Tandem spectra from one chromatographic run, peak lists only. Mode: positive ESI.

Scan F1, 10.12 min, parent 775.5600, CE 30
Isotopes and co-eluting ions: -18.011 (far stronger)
165.9436 / 26.76
184.0738 / 100.00
220.0242 / 26.10
226.8676 / 25.83
270.8564 / 26.71
294.2594 / 29.79
458.0736 / 27.66
602.5515 / 28.49

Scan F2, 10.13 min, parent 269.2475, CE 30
54.1756 / 87.55
63.5039 / 83.15
88.2366 / 100.00

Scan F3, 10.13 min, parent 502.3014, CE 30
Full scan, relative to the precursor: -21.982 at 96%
55.9609 / 98.05
111.9434 / 89.79
126.9371 / 100.00
132.8348 / 81.05
166.9881 / 79.98

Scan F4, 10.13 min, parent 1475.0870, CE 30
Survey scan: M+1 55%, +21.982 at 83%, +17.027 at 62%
184.0732 / 100.00
597.4921 / 37.04
651.0092 / 13.40
714.4158 / 12.98
925.3663 / 14.76

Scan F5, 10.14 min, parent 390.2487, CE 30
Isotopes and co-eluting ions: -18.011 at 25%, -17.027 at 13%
71.0856 / 14.06
149.0232 / 100.00
273.2862 / 13.02
284.2667 / 14.56
311.7688 / 13.22
384.0604 / 15.01

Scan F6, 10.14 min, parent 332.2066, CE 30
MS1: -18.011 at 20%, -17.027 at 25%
78.6116 / 82.08
86.6798 / 77.20
130.3502 / 88.72
130.7453 / 100.00
213.8661 / 93.51
318.0619 / 86.04

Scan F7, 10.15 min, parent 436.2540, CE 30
50.7904 / 100.00
88.0018 / 99.61
123.2558 / 90.97

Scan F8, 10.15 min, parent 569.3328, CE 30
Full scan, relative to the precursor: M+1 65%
238.9706 / 29.74
307.0648 / 36.40
323.0627 / 100.00
405.1390 / 82.76
487.2183 / 38.62

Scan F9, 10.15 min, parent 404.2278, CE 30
58.3940 / 97.95
75.0426 / 99.41
115.1700 / 100.00
128.2170 / 97.90
152.8289 / 99.12

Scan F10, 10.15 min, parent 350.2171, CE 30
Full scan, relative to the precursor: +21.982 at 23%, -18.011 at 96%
111.0805 / 100.00
115.0761 / 80.47
177.1057 / 73.05
288.2560 / 76.86
314.1482 / 76.22
314.1939 / 84.03

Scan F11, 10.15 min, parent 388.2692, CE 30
88.1120 / 100.00
121.1621 / 43.77
176.0256 / 49.17
271.8793 / 60.01

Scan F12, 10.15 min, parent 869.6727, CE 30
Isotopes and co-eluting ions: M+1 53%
184.0739 / 100.00

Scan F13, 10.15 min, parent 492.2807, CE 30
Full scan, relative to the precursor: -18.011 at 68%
60.2160 / 74.41
186.4314 / 88.53
235.7379 / 89.55
348.5480 / 93.36
394.3111 / 100.00

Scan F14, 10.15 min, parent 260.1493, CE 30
59.8102 / 85.45
75.9914 / 100.00
76.0743 / 97.02
110.8837 / 87.06
118.8021 / 82.23

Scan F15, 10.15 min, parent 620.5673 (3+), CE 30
169.5373 / 89.75
199.6258 / 88.33
288.1616 / 84.13
295.1568 / 81.64
322.0122 / 82.23
485.2904 / 96.19
1638.4988 / 100.00

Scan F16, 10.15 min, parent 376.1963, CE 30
63.7815 / 100.00
99.0441 / 99.32
139.4699 / 94.43
177.0407 / 80.37

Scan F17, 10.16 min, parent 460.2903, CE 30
62.2571 / 47.17
85.5222 / 47.09
92.2150 / 48.46
159.0650 / 100.00
227.2372 / 47.58

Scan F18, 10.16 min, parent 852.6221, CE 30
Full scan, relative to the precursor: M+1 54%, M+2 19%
184.0731 / 100.00
794.5668 / 7.16

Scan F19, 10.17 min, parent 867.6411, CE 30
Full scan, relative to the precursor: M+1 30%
165.1901 / 6.67
166.1606 / 7.45
184.0729 / 100.00
240.9351 / 6.41
285.1795 / 10.61
528.5891 / 6.71

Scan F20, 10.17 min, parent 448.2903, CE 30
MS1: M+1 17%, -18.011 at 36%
73.9317 / 56.45
88.1120 / 100.00
118.0096 / 79.39
432.6788 / 58.50

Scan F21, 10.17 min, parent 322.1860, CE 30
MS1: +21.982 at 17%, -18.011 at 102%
88.9793 / 97.12
187.2027 / 100.00
289.2916 / 91.55
303.2890 / 85.60
311.8359 / 87.89

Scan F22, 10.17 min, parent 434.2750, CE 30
61.6042 / 92.04
68.7387 / 93.46
79.4786 / 93.55
118.0319 / 87.89
239.4819 / 100.00

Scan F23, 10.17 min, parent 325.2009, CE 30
77.7989 / 74.37
81.4051 / 86.67
91.9660 / 100.00
122.6876 / 78.12

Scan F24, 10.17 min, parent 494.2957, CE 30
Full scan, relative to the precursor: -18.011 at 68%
56.0687 / 96.14
85.9943 / 100.00
90.9961 / 90.87
157.8919 / 97.61

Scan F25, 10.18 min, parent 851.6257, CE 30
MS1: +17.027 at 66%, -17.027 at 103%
184.0731 / 100.00
202.1083 / 8.02
368.3526 / 4.74
794.5724 / 9.33
851.6354 / 5.56

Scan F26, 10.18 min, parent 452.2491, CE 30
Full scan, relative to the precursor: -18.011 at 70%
61.4858 / 94.73
80.5296 / 97.46
128.9646 / 92.58
129.7107 / 94.24
294.3374 / 100.00

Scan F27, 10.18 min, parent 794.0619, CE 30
184.0733 / 100.00

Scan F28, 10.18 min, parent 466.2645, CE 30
74.0459 / 89.21
111.1066 / 88.13
116.0226 / 96.83
204.0138 / 90.33
209.0029 / 96.92
270.2894 / 89.21
424.0566 / 100.00

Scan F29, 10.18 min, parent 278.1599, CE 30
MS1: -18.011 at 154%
89.0725 / 37.79
115.0753 / 49.29
149.0234 / 100.00
170.9935 / 34.01

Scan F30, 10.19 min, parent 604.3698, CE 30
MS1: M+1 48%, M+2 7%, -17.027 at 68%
87.0390 / 15.38
112.1501 / 13.56
126.0158 / 16.30
161.0450 / 16.58
176.8734 / 15.45
215.9660 / 16.74
338.1403 / 14.51
427.2524 / 100.00

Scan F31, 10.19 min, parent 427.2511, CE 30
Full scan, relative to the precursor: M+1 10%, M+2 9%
194.9967 / 38.38
210.9909 / 20.68
349.1271 / 20.42
380.9708 / 18.86
427.2513 / 100.00

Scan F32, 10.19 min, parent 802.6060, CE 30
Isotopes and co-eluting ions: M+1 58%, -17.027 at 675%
84.0077 / 10.60
184.0730 / 100.00
341.1790 / 13.95
456.8101 / 10.96

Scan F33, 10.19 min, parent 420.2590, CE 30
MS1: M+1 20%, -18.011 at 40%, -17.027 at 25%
51.5458 / 100.00
52.1514 / 88.33
56.3207 / 87.60
92.3628 / 85.50
130.1344 / 89.75
178.3919 / 91.60

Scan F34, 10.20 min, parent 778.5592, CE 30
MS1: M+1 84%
106.0900 / 72.02
107.9466 / 80.22
626.8637 / 100.00

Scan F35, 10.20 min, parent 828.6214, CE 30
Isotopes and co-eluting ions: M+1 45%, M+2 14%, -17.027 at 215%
184.0732 / 100.00
233.8279 / 4.15
605.2894 / 5.44

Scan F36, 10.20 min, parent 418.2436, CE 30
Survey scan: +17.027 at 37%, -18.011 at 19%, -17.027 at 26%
50.0444 / 79.10
139.9412 / 100.00
153.9680 / 78.12
174.0894 / 81.25

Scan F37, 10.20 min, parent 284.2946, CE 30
55.0816 / 43.29
145.9523 / 37.26
204.8040 / 36.79
271.0539 / 39.48
284.2946 / 100.00

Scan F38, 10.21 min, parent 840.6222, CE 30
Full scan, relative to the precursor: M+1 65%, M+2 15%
129.3056 / 4.25
184.0731 / 100.00
241.6414 / 4.18
406.1725 / 4.61
455.2749 / 4.65

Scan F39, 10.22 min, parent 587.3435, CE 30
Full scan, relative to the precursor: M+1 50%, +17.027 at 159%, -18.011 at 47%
78.9843 / 57.81
87.1173 / 44.78
103.0834 / 44.34
399.4871 / 48.14
427.2513 / 100.00
474.6861 / 44.87

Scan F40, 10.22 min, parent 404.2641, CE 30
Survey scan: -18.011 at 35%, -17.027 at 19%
50.4542 / 83.50
50.6456 / 84.33
67.3933 / 79.10
85.0601 / 87.60
142.7688 / 76.61
207.0164 / 100.00
258.7399 / 77.54

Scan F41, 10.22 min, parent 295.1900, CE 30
71.2774 / 63.48
77.9574 / 61.28
97.4306 / 66.65
123.0812 / 100.00
238.9740 / 83.45

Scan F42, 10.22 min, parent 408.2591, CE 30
56.8957 / 86.33
75.7512 / 77.20
83.2877 / 83.15
89.8779 / 91.94
91.7648 / 75.98
247.6435 / 92.72
260.4092 / 100.00

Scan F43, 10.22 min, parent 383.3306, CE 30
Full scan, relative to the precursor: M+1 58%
182.2215 / 18.70
188.1226 / 19.24
224.9853 / 23.32
383.3307 / 100.00

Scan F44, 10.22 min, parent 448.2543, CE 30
88.1125 / 85.40
96.0421 / 95.51
96.6985 / 89.40
103.3150 / 89.94
143.4554 / 100.00
178.7614 / 91.02

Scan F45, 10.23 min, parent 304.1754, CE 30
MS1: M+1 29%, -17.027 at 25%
54.9135 / 82.32
56.0812 / 86.47
63.8492 / 100.00
76.3195 / 84.08
161.1496 / 93.02

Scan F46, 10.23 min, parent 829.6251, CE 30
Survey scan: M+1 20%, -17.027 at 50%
90.8951 / 4.74
146.9815 / 88.87
184.0730 / 89.75
185.0787 / 8.72
331.9990 / 4.67
625.5203 / 25.95
647.4988 / 100.00
771.4917 / 34.99

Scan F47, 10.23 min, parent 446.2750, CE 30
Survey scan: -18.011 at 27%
56.8037 / 100.00
88.2926 / 77.10
141.2153 / 99.56
163.2197 / 89.75
199.8591 / 89.75

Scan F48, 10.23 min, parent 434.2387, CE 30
71.7704 / 84.91
89.2853 / 100.00
107.1624 / 91.02
109.0659 / 84.42
127.9328 / 80.71

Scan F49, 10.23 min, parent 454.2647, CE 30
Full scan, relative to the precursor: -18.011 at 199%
54.9680 / 100.00
101.1828 / 86.18
135.6898 / 93.80
221.8563 / 86.72

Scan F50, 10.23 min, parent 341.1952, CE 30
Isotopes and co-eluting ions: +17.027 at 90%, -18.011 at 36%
107.0589 / 90.43
115.8697 / 68.70
143.1190 / 74.17
259.7365 / 100.00

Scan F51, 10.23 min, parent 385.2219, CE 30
109.0646 / 100.00
133.3453 / 79.15
169.5511 / 74.80
207.3781 / 96.83
313.3461 / 75.34

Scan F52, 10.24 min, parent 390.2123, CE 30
149.0229 / 100.00
167.0350 / 15.19
256.0791 / 13.94
256.8521 / 14.51
326.1224 / 15.77

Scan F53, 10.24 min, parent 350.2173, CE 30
81.1103 / 77.64
90.9433 / 96.58
239.7948 / 100.00
271.8053 / 80.57

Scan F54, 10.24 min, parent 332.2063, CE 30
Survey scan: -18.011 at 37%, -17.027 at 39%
58.6783 / 74.66
124.7875 / 84.03
272.4753 / 98.14
326.6612 / 100.00

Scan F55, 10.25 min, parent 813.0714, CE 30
86.0966 / 10.85
146.9827 / 8.98
184.0733 / 100.00
185.0771 / 28.54
186.0777 / 23.10
187.0804 / 5.12
633.4840 / 4.17
648.5069 / 4.78

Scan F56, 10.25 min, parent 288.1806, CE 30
54.7007 / 22.23
88.0750 / 24.11
98.5583 / 24.06
106.0862 / 100.00
111.0018 / 29.03
119.3486 / 31.79

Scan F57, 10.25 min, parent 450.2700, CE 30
61.9361 / 99.46
88.1117 / 91.26
130.1242 / 95.36
272.2163 / 100.00

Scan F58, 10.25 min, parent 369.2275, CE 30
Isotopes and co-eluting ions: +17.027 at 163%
60.1941 / 79.79
72.8280 / 70.95
112.7294 / 74.22
173.2991 / 100.00
181.8215 / 70.70
215.5328 / 90.14

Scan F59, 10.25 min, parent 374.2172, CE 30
66.4477 / 96.34
91.9992 / 99.61
94.7126 / 95.26
103.4083 / 90.87
122.5085 / 100.00
160.3809 / 91.85
202.9385 / 92.72
226.7041 / 93.99

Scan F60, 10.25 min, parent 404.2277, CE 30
51.0981 / 92.82
72.8256 / 84.96
96.0488 / 94.48
97.3936 / 97.07
104.8433 / 100.00
192.4157 / 90.04
392.3470 / 90.23

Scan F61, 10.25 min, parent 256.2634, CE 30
187.5947 / 23.41
224.6733 / 27.81
256.2639 / 100.00

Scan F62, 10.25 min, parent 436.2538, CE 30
54.2175 / 57.37
72.7482 / 57.23
113.0610 / 58.30
139.2287 / 54.93
149.0241 / 100.00

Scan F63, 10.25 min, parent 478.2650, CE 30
83.9621 / 61.33
88.1116 / 100.00
209.0191 / 57.81
277.1469 / 71.00
307.3058 / 68.60
309.0507 / 65.53
435.7361 / 73.73
473.3436 / 73.88

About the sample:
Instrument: Thermo Orbitrap ID-X Tribrid
Run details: method: positive mode lipidomics, C18; run type: pooled QC; material: Worms; chromatography: Reversed phase; Thermo Accucore Vanquish C18+ UHPLC (100 x 2.1mm, 1.5um)
Dataset: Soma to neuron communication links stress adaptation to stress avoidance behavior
